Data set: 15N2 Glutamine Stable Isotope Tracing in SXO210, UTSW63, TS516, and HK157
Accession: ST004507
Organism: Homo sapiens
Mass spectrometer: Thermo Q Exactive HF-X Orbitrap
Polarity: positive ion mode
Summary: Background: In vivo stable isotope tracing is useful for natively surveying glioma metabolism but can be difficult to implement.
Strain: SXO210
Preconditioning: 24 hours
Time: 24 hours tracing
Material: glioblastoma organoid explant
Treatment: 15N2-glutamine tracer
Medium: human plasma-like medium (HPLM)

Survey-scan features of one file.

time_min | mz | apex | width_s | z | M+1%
8.34 | 427.105 | 2.5e5 | 5 | - | -
8.34 | 70.065 | 2.5e5 | 14 | - | -
8.34 | 136.021 | 1.9e5 | 16 | - | -
8.34 | 186.123 | 1.8e5 | 19 | - | -
8.34 | 114.055 | 1.3e5 | 11 | - | -
8.34 | 140.010 | 1.3e5 | 10 | - | -
8.36 | 113.071 | 8.9e5 | 10 | - | -
8.36 | 308.082 | 5.5e5 | 7 | - | -
8.36 | 307.990 | 3.8e5 | 11 | - | -
8.36 | 535.119 | 2.6e5 | 8 | - | -
8.36 | 366.023 | 1.7e5 | 8 | - | -
8.36 | 142.032 | 1.7e5 | 9 | - | -
8.36 | 430.087 | 1.1e5 | 23 | - | -
8.36 | 244.190 | 9.8e4 | 19 | - | -
8.36 | 72.044 | 9.0e4 | 9 | - | -
8.38 | 184.079 | 1.1e6 | 8 | - | -
8.38 | 146.980 | 1.1e6 | 47 | - | -
8.38 | 179.048 | 9.8e5 | 9 | - | -
8.38 | 184.121 | 5.2e5 | 14 | - | -
8.38 | 513.137 | 5.1e5 | 8 | - | -
8.38 | 184.081 | 4.4e5 | 9 | - | -
8.38 | 214.058 | 4.3e5 | 11 | - | -
8.38 | 519.177 | 4.0e5 | 11 | - | -
8.38 | 126.102 | 3.8e5 | 36 | - | -
8.38 | 91.054 | 3.0e5 | 33 | - | -
8.38 | 204.994 | 2.5e5 | 18 | - | -
8.38 | 76.021 | 2.3e5 | 9 | - | -
8.38 | 248.058 | 1.9e5 | 8 | - | -
8.38 | 206.991 | 1.8e5 | 8 | - | -
8.38 | 333.168 | 1.6e5 | 15 | - | -
8.38 | 239.105 | 1.2e5 | 11 | - | -
8.40 | 184.069 | 1.2e6 | 14 | 1 | 23
8.40 | 233.058 | 5.7e5 | 10 | - | -
8.40 | 347.043 | 4.1e5 | 9 | - | -
8.40 | 162.021 | 3.4e5 | 10 | - | -
8.40 | 77.021 | 3.1e5 | 10 | - | -
8.40 | 184.061 | 2.5e5 | 18 | - | -
8.40 | 637.155 | 2.3e5 | 7 | - | -
8.40 | 187.126 | 2.2e5 | 30 | - | -
8.40 | 659.136 | 2.2e5 | 6 | - | -
8.40 | 369.121 | 2.1e5 | 14 | - | -
8.40 | 615.173 | 1.9e5 | 9 | - | -
8.40 | 77.022 | 1.6e5 | 13 | - | -
8.40 | 166.026 | 1.5e5 | 8 | - | -
8.40 | 88.021 | 1.3e5 | 17 | - | -
8.42 | 162.075 | 1.4e6 | 5 | - | -
8.42 | 352.053 | 1.1e6 | 10 | - | -
8.42 | 368.028 | 6.2e5 | 9 | - | -
8.42 | 331.069 | 5.1e5 | 9 | - | -
8.42 | 463.145 | 4.5e5 | 96 | - | -
8.42 | 100.021 | 4.2e5 | 10 | - | -
8.42 | 291.063 | 3.2e5 | 11 | - | -
8.42 | 464.141 | 2.8e5 | 33 | - | -
8.42 | 208.169 | 1.6e5 | 23 | - | -
8.42 | 386.067 | 1.3e5 | 9 | - | -
8.42 | 96.064 | 1.1e5 | 25 | - | -
8.44 | 85.028 | 5.7e5 | 9 | - | -
8.44 | 72.081 | 5.5e5 | 22 | - | -
8.44 | 192.024 | 5.4e5 | 9 | - | -
8.44 | 308.193 | 2.7e5 | 10 | - | -
8.44 | 370.003 | 2.3e5 | 8 | - | -
8.44 | 226.037 | 2.0e5 | 5 | - | -
8.44 | 126.055 | 1.7e5 | 9 | - | -
8.44 | 359.147 | 1.6e5 | 6 | - | -
8.44 | 372.000 | 1.4e5 | 7 | - | -
8.44 | 290.079 | 1.4e5 | 10 | - | -
8.46 | 103.052 | 8.3e5 | 7 | - | -
8.46 | 80.049 | 5.7e5 | 10 | - | -
8.46 | 154.016 | 4.2e5 | 10 | - | -
8.46 | 170.042 | 3.7e5 | 6 | - | -
8.46 | 186.016 | 2.0e5 | 6 | - | -
8.46 | 145.985 | 1.3e5 | 9 | - | -
8.46 | 77.813 | 1.3e5 | 19 | - | -
8.46 | 431.083 | 1.2e5 | 27 | - | -
8.46 | 374.095 | 1.1e5 | 7 | - | -
8.46 | 109.101 | 1.1e5 | 19 | - | -
8.46 | 77.870 | 9.7e4 | 10 | - | -
8.46 | 257.149 | 8.6e4 | 11 | - | -
8.48 | 171.076 | 7.5e5 | 8 | - | -
8.48 | 225.245 | 5.9e5 | 8 | - | -
8.48 | 374.035 | 4.3e5 | 10 | - | -
8.48 | 247.166 | 4.0e5 | 11 | - | -
8.48 | 207.998 | 3.4e5 | 10 | - | -
8.48 | 82.065 | 3.1e5 | 8 | - | -
8.48 | 365.104 | 2.6e5 | 19 | - | -
8.48 | 390.009 | 2.4e5 | 15 | - | -
8.48 | 214.098 | 1.7e5 | 24 | - | -
8.48 | 166.097 | 1.6e5 | 20 | - | -
8.48 | 158.081 | 1.4e5 | 14 | - | -
8.48 | 194.084 | 1.4e5 | 13 | - | -
8.48 | 262.110 | 1.3e5 | 10 | - | -
8.48 | 213.094 | 1.3e5 | 15 | - | -
8.48 | 246.206 | 1.2e5 | 13 | - | -
8.48 | 97.076 | 1.2e5 | 29 | - | -
8.48 | 137.046 | 1.1e5 | 15 | - | -
8.48 | 225.042 | 1.0e5 | 14 | - | -
8.48 | 77.859 | 9.1e4 | 22 | - | -
8.50 | 214.090 | 8.2e5 | 23 | - | -
8.50 | 148.046 | 3.4e5 | 7 | - | -
8.50 | 164.079 | 2.6e5 | 5 | - | -
8.50 | 212.037 | 1.8e5 | 25 | - | -
8.50 | 381.078 | 1.8e5 | 5 | - | -
8.50 | 332.077 | 1.1e5 | 15 | - | -
8.51 | 162.037 | 7.5e5 | 8 | - | -
8.51 | 162.071 | 7.5e5 | 9 | - | -
8.51 | 162.113 | 3.6e5 | 9 | - | -
8.51 | 162.063 | 2.5e5 | 8 | - | -
8.51 | 385.151 | 2.0e5 | 27 | - | -
8.51 | 162.090 | 2.0e5 | 7 | - | -
8.51 | 226.179 | 1.8e5 | 101 | - | -
8.51 | 140.002 | 1.7e5 | 21 | - | -
8.51 | 504.178 | 1.5e5 | 7 | - | -
8.51 | 300.468 | 1.5e5 | 20 | - | -
8.51 | 122.071 | 1.2e5 | 9 | - | -
8.51 | 157.073 | 8.9e4 | 11 | - | -
8.53 | 200.031 | 1.3e6 | 8 | - | -
8.53 | 242.041 | 9.5e5 | 9 | - | -
8.53 | 240.052 | 1.6e5 | 8 | - | -
8.53 | 465.143 | 1.6e5 | 7 | - | -
8.53 | 383.216 | 1.5e5 | 15 | - | -
8.53 | 165.050 | 1.5e5 | 24 | - | -
8.53 | 405.984 | 1.1e5 | 8 | - | -
8.53 | 297.081 | 1.1e5 | 13 | - | -
8.53 | 372.101 | 1.0e5 | 23 | - | -
8.53 | 101.071 | 9.8e4 | 7 | - | -
8.55 | 145.062 | 6.7e5 | 9 | - | -
8.55 | 144.069 | 3.6e5 | 8 | - | -
8.55 | 144.098 | 2.4e5 | 8 | - | -
8.55 | 373.162 | 2.4e5 | 5 | - | -
8.55 | 365.154 | 2.3e5 | 5 | - | -
8.55 | 99.057 | 1.9e5 | 7 | - | -
8.55 | 186.123 | 1.9e5 | 24 | - | -
8.55 | 222.054 | 1.2e5 | 8 | - | -
8.57 | 145.068 | 1.4e6 | 8 | 1 | 11
8.57 | 206.039 | 5.4e5 | 8 | - | -
8.57 | 212.152 | 1.8e5 | 18 | - | -
8.57 | 355.068 | 1.5e5 | 21 | - | -
8.57 | 117.067 | 1.5e5 | 7 | - | -
8.57 | 144.071 | 1.2e5 | 9 | - | -
8.57 | 144.079 | 9.9e4 | 6 | - | -
8.57 | 144.056 | 9.1e4 | 6 | - | -
8.57 | 207.017 | 8.4e4 | 15 | - | -
8.57 | 72.081 | 7.1e4 | 13 | - | -
8.59 | 185.091 | 3.1e5 | 9 | - | -
8.59 | 212.100 | 3.0e5 | 8 | - | -
8.59 | 265.111 | 2.9e5 | 22 | - | -
8.59 | 490.109 | 2.4e5 | 9 | - | -
8.59 | 222.013 | 2.4e5 | 8 | - | -
8.59 | 228.021 | 1.6e5 | 5 | - | -
8.59 | 310.200 | 1.5e5 | 10 | - | -
8.59 | 246.205 | 1.4e5 | 5 | - | -
8.61 | 112.087 | 1.0e6 | 6 | - | -
8.61 | 134.044 | 8.9e5 | 7 | - | -
8.61 | 489.112 | 3.6e5 | 10 | - | -
8.61 | 313.142 | 2.5e5 | 22 | - | -
8.61 | 187.107 | 2.1e5 | 13 | - | -
8.61 | 248.058 | 1.7e5 | 22 | - | -
8.61 | 97.039 | 1.3e5 | 37 | - | -
8.61 | 253.084 | 8.9e4 | 7 | - | -
8.61 | 90.093 | 8.0e4 | 7 | - | -
8.61 | 73.028 | 6.1e4 | 17 | - | -
8.61 | 186.077 | 6.0e4 | 5 | - | -
8.63 | 88.039 | 1.2e5 | 8 | - | -
8.63 | 95.085 | 1.0e5 | 18 | - | -
8.63 | 127.050 | 7.4e4 | 7 | - | -
8.63 | 243.995 | 6.7e4 | 6 | - | -
8.63 | 170.117 | 4.1e4 | 63 | - | -
8.65 | 244.190 | 1.0e5 | 8 | - | -
8.65 | 193.133 | 6.4e4 | 34 | - | -
8.65 | 143.081 | 6.0e4 | 6 | - | -
8.67 | 368.999 | 1.4e5 | 10 | - | -
8.67 | 189.087 | 8.6e4 | 5 | - | -
8.67 | 239.063 | 8.5e4 | 9 | - | -
8.67 | 160.901 | 8.3e4 | 11 | - | -
8.67 | 460.191 | 7.3e4 | 8 | - | -
8.67 | 145.985 | 6.7e4 | 11 | - | -
8.67 | 335.036 | 6.6e4 | 9 | - | -
8.67 | 448.116 | 5.6e4 | 42 | - | -
8.69 | 210.997 | 4.6e5 | 16 | 1 | 7
8.69 | 353.025 | 4.2e5 | 10 | 1 | 12
8.69 | 217.081 | 3.5e5 | 11 | - | -
8.69 | 372.070 | 3.4e5 | 13 | - | -
8.69 | 85.041 | 2.2e5 | 9 | - | -
8.69 | 212.088 | 1.2e5 | 6 | - | -
8.69 | 248.953 | 8.6e4 | 9 | - | -
8.69 | 128.070 | 8.4e4 | 23 | - | -
8.69 | 375.007 | 8.1e4 | 8 | - | -
8.69 | 159.112 | 6.7e4 | 15 | - | -
8.69 | 257.149 | 4.9e4 | 8 | - | -
8.71 | 497.068 | 1.0e5 | 10 | - | -
8.71 | 346.019 | 6.9e4 | 11 | - | -
8.71 | 255.037 | 5.5e4 | 24 | - | -
8.71 | 242.945 | 5.3e4 | 9 | - | -
8.71 | 328.081 | 4.9e4 | 11 | - | -
8.71 | 414.978 | 4.7e4 | 10 | - | -
8.72 | 171.149 | 1.6e6 | 43 | - | -
8.72 | 293.096 | 4.6e5 | 17 | 1 | 10
8.72 | 278.112 | 2.1e5 | 8 | - | -
8.72 | 144.927 | 1.4e5 | 11 | - | -
8.72 | 390.981 | 6.8e4 | 8 | - | -
8.72 | 541.033 | 6.5e4 | 9 | - | -
8.72 | 519.051 | 6.4e4 | 8 | - | -
8.72 | 104.992 | 6.0e4 | 7 | - | -
8.72 | 188.092 | 4.8e4 | 8 | - | -
8.72 | 264.927 | 4.5e4 | 7 | - | -
8.72 | 277.115 | 4.3e4 | 8 | - | -
8.72 | 285.118 | 4.0e4 | 6 | - | -
8.74 | 171.112 | 9.4e5 | 62 | - | -
8.74 | 167.033 | 2.1e5 | 13 | - | -
8.74 | 231.097 | 1.3e5 | 9 | - | -
8.74 | 128.953 | 1.3e5 | 10 | - | -
8.74 | 276.117 | 1.0e5 | 8 | - | -
8.74 | 172.060 | 9.4e4 | 8 | - | -
8.74 | 308.102 | 7.9e4 | 13 | - | -
8.74 | 232.979 | 7.6e4 | 5 | - | -
8.74 | 205.081 | 6.4e4 | 7 | - | -
8.74 | 266.123 | 6.4e4 | 9 | - | -
8.74 | 349.117 | 4.4e4 | 14 | - | -
8.76 | 228.026 | 4.3e5 | 9 | - | -
8.76 | 213.049 | 1.2e5 | 7 | - | -
8.76 | 102.034 | 6.0e4 | 10 | - | -
8.76 | 219.097 | 5.0e4 | 9 | - | -
8.76 | 373.998 | 4.4e4 | 7 | - | -
8.76 | 139.111 | 3.9e4 | 6 | - | -
8.78 | 124.087 | 4.3e5 | 16 | - | -
8.78 | 76.039 | 4.1e5 | 74 | - | -
8.78 | 118.065 | 5.6e4 | 15 | - | -
8.80 | 123.084 | 4.0e5 | 124 | - | -
8.80 | 212.097 | 3.6e5 | 13 | - | -
8.80 | 201.963 | 2.4e5 | 13 | - | -
8.80 | 185.990 | 1.6e5 | 18 | - | -
8.80 | 315.066 | 1.3e5 | 11 | - | -
8.80 | 156.078 | 1.3e5 | 10 | - | -
8.80 | 310.111 | 1.1e5 | 9 | - | -
8.80 | 138.055 | 9.5e4 | 9 | - | -
8.80 | 494.043 | 8.4e4 | 7 | - | -
8.80 | 355.079 | 8.3e4 | 10 | - | -
8.80 | 205.083 | 6.1e4 | 6 | - | -
8.80 | 263.967 | 5.2e4 | 18 | - | -
8.80 | 388.253 | 3.9e4 | 17 | - | -
8.82 | 164.008 | 8.4e5 | 13 | - | -
8.82 | 472.061 | 1.8e5 | 8 | - | -
8.82 | 278.122 | 1.6e5 | 8 | - | -
8.82 | 186.076 | 7.3e4 | 9 | - | -
8.82 | 124.039 | 6.9e4 | 30 | - | -
8.82 | 353.113 | 6.5e4 | 7 | - | -
8.82 | 292.101 | 5.9e4 | 10 | - | -
8.84 | 171.112 | 7.5e5 | 11 | - | -
8.84 | 79.990 | 2.3e5 | 30 | - | -
8.84 | 179.982 | 1.9e5 | 10 | - | -
8.84 | 305.026 | 1.5e5 | 7 | - | -
8.84 | 241.985 | 1.2e5 | 11 | - | -
8.84 | 213.122 | 1.0e5 | 14 | - | -
8.84 | 364.993 | 9.3e4 | 10 | - | -
8.84 | 358.118 | 8.2e4 | 15 | - | -
8.84 | 120.966 | 7.5e4 | 13 | - | -
8.84 | 348.991 | 5.9e4 | 8 | - | -
8.84 | 212.163 | 5.7e4 | 18 | - | -
8.84 | 321.103 | 5.6e4 | 10 | - | -
8.84 | 466.019 | 5.4e4 | 6 | - | -
8.84 | 75.100 | 5.3e4 | 17 | - | -
8.84 | 364.963 | 3.7e4 | 9 | - | -
8.86 | 112.050 | 5.0e5 | 8 | - | -
8.86 | 283.044 | 2.2e5 | 9 | - | -
8.86 | 212.089 | 1.7e5 | 14 | - | -
8.86 | 399.142 | 1.4e5 | 16 | 1 | 18
8.86 | 205.034 | 1.1e5 | 11 | - | -
8.86 | 405.197 | 9.9e4 | 33 | 1 | 37
8.86 | 327.008 | 9.2e4 | 7 | - | -
8.86 | 281.029 | 7.5e4 | 9 | - | -
8.86 | 278.135 | 7.1e4 | 9 | - | -
8.86 | 256.074 | 6.9e4 | 9 | - | -
8.86 | 369.078 | 6.5e4 | 7 | - | -
8.86 | 430.034 | 6.4e4 | 6 | - | -
8.86 | 120.102 | 5.7e4 | 16 | - | -
8.86 | 314.145 | 4.9e4 | 46 | - | -
8.86 | 212.114 | 4.4e4 | 31 | - | -
8.86 | 212.077 | 4.4e4 | 35 | - | -
8.86 | 317.083 | 4.3e4 | 10 | - | -
8.86 | 202.180 | 4.3e4 | 15 | - | -
8.86 | 73.065 | 3.8e4 | 23 | - | -
8.88 | 244.078 | 9.0e5 | 6 | - | -
8.88 | 383.114 | 6.9e5 | 8 | 1 | 18
8.88 | 315.094 | 4.3e5 | 6 | - | -
8.88 | 299.120 | 4.0e5 | 7 | 1 | 10
8.88 | 259.128 | 3.3e5 | 7 | - | -
8.88 | 84.081 | 2.5e5 | 7 | - | -
8.88 | 333.168 | 1.6e5 | 16 | - | -
8.88 | 331.053 | 1.3e5 | 8 | - | -
8.88 | 343.011 | 1.3e5 | 9 | - | -
8.88 | 185.076 | 1.1e5 | 9 | - | -
8.88 | 684.317 | 9.9e4 | 10 | - | -
8.88 | 93.045 | 7.7e4 | 24 | - | -
8.88 | 297.002 | 6.8e4 | 7 | - | -
8.88 | 320.064 | 6.2e4 | 9 | - | -
8.88 | 290.145 | 5.9e4 | 8 | - | -
8.88 | 223.945 | 5.4e4 | 16 | - | -
8.88 | 118.062 | 4.8e4 | 21 | - | -
8.88 | 340.018 | 4.4e4 | 21 | - | -
8.88 | 123.079 | 3.7e4 | 88 | - | -
8.90 | 219.026 | 9.8e5 | 7 | 1 | 7
8.90 | 220.003 | 1.8e5 | 11 | - | -
8.90 | 130.086 | 1.5e5 | 10 | - | -
8.90 | 225.244 | 1.3e5 | 14 | - | -
8.90 | 204.989 | 1.0e5 | 8 | - | -
8.90 | 189.015 | 9.0e4 | 23 | - | -
8.90 | 111.074 | 9.0e4 | 25 | - | -
8.90 | 231.022 | 8.5e4 | 6 | - | -
8.90 | 207.124 | 6.9e4 | 10 | - | -
8.90 | 313.175 | 6.1e4 | 38 | - | -
8.90 | 257.958 | 4.3e4 | 8 | - | -
8.90 | 198.097 | 4.0e4 | 8 | - | -
8.90 | 519.177 | 3.8e4 | 15 | - | -
8.92 | 98.984 | 4.3e5 | 8 | - | -
8.92 | 120.065 | 1.2e5 | 61 | - | -
8.92 | 128.082 | 5.0e4 | 31 | - | -
8.92 | 105.074 | 4.1e4 | 25 | - | -
8.93 | 276.154 | 1.3e5 | 9 | - | -
8.93 | 195.002 | 1.2e5 | 8 | - | -
8.93 | 156.113 | 7.2e4 | 17 | - | -
8.93 | 313.112 | 4.2e4 | 14 | - | -
8.93 | 267.097 | 3.8e4 | 5 | - | -
8.95 | 173.020 | 5.2e5 | 7 | - | -
8.95 | 346.008 | 4.9e5 | 11 | 1 | 10
8.95 | 122.106 | 1.1e5 | 28 | - | -
8.95 | 140.010 | 1.0e5 | 10 | - | -
8.95 | 82.052 | 6.5e4 | 46 | - | -
8.95 | 198.037 | 6.4e4 | 8 | - | -
8.95 | 250.177 | 5.5e4 | 24 | - | -
8.95 | 94.065 | 4.6e4 | 8 | - | -
8.95 | 117.066 | 4.3e4 | 8 | - | -
8.97 | 104.070 | 1.5e6 | 37 | - | -
8.97 | 560.077 | 4.4e5 | 10 | 1 | 12
8.97 | 284.052 | 2.9e5 | 13 | - | -
8.97 | 302.062 | 1.2e5 | 14 | - | -
8.97 | 207.972 | 5.4e4 | 17 | - | -
8.97 | 245.112 | 5.0e4 | 31 | - | -
8.97 | 266.172 | 4.4e4 | 22 | - | -
8.97 | 168.065 | 3.9e4 | 13 | - | -
8.99 | 209.058 | 1.3e5 | 18 | - | -
8.99 | 285.049 | 1.2e5 | 10 | - | -
8.99 | 324.044 | 1.1e5 | 13 | - | -
8.99 | 404.085 | 8.2e4 | 10 | - | -
8.99 | 210.133 | 7.0e4 | 18 | - | -
8.99 | 200.058 | 7.0e4 | 33 | - | -
8.99 | 303.059 | 6.7e4 | 9 | - | -
8.99 | 582.058 | 6.1e4 | 9 | - | -
8.99 | 228.231 | 5.5e4 | 56 | - | -
8.99 | 367.990 | 5.3e4 | 10 | - | -
8.99 | 160.096 | 4.6e4 | 13 | - | -
9.01 | 219.133 | 8.8e4 | 10 | - | -
9.01 | 223.074 | 8.6e4 | 12 | - | -
9.01 | 156.082 | 5.1e4 | 16 | - | -
9.01 | 191.066 | 4.5e4 | 8 | - | -
9.01 | 242.945 | 4.2e4 | 8 | - | -
9.01 | 224.062 | 4.0e4 | 5 | - | -
9.03 | 202.180 | 5.8e4 | 22 | - | -
9.03 | 200.164 | 5.7e4 | 61 | - | -
9.03 | 215.102 | 4.5e4 | 21 | - | -
9.05 | 325.041 | 7.0e4 | 17 | - | -
9.05 | 386.152 | 4.1e4 | 30 | - | -
9.07 | 112.087 | 1.3e6 | 33 | - | -
9.07 | 74.096 | 9.7e5 | 13 | - | -
9.07 | 355.010 | 5.0e5 | 12 | 1 | 11
9.07 | 263.123 | 4.1e5 | 8 | - | -
9.07 | 359.005 | 1.4e5 | 16 | - | -
9.07 | 87.044 | 9.4e4 | 39 | - | -
9.07 | 212.042 | 9.2e4 | 10 | - | -
9.07 | 376.992 | 8.6e4 | 8 | - | -
9.07 | 354.284 | 5.8e4 | 30 | - | -
9.07 | 322.908 | 5.2e4 | 8 | - | -
9.09 | 335.072 | 1.2e5 | 9 | - | -
9.09 | 164.091 | 7.4e4 | 17 | - | -
9.09 | 156.113 | 5.0e4 | 22 | - | -
9.09 | 113.047 | 4.7e4 | 8 | - | -
9.11 | 325.054 | 6.2e4 | 13 | - | -
9.11 | 324.128 | 4.8e4 | 7 | - | -
9.11 | 378.989 | 4.7e4 | 10 | - | -
9.11 | 178.035 | 3.7e4 | 97 | - | -
9.13 | 212.100 | 2.7e5 | 45 | - | -
9.13 | 212.089 | 1.7e5 | 5 | - | -
9.13 | 132.065 | 1.0e5 | 14 | - | -
9.13 | 447.066 | 8.4e4 | 10 | - | -
9.13 | 324.057 | 8.3e4 | 12 | - | -
9.13 | 155.081 | 5.8e4 | 17 | - | -
9.13 | 365.206 | 5.7e4 | 12 | - | -
9.13 | 155.154 | 5.6e4 | 15 | - | -
9.13 | 212.120 | 5.6e4 | 38 | - | -
9.13 | 118.084 | 5.4e4 | 13 | - | -
9.13 | 297.158 | 5.4e4 | 18 | - | -
9.13 | 760.582 | 5.4e4 | 18 | - | -
9.13 | 208.990 | 5.1e4 | 21 | - | -
9.13 | 218.008 | 4.8e4 | 7 | - | -
9.13 | 229.198 | 4.5e4 | 16 | - | -
9.13 | 167.081 | 4.2e4 | 72 | - | -
9.15 | 371.996 | 6.3e5 | 10 | 1 | 11
9.15 | 124.087 | 4.5e5 | 8 | - | -
9.15 | 91.054 | 2.5e5 | 13 | - | -
9.15 | 351.011 | 1.8e5 | 12 | 1 | 33
9.15 | 204.086 | 1.3e5 | 12 | - | -
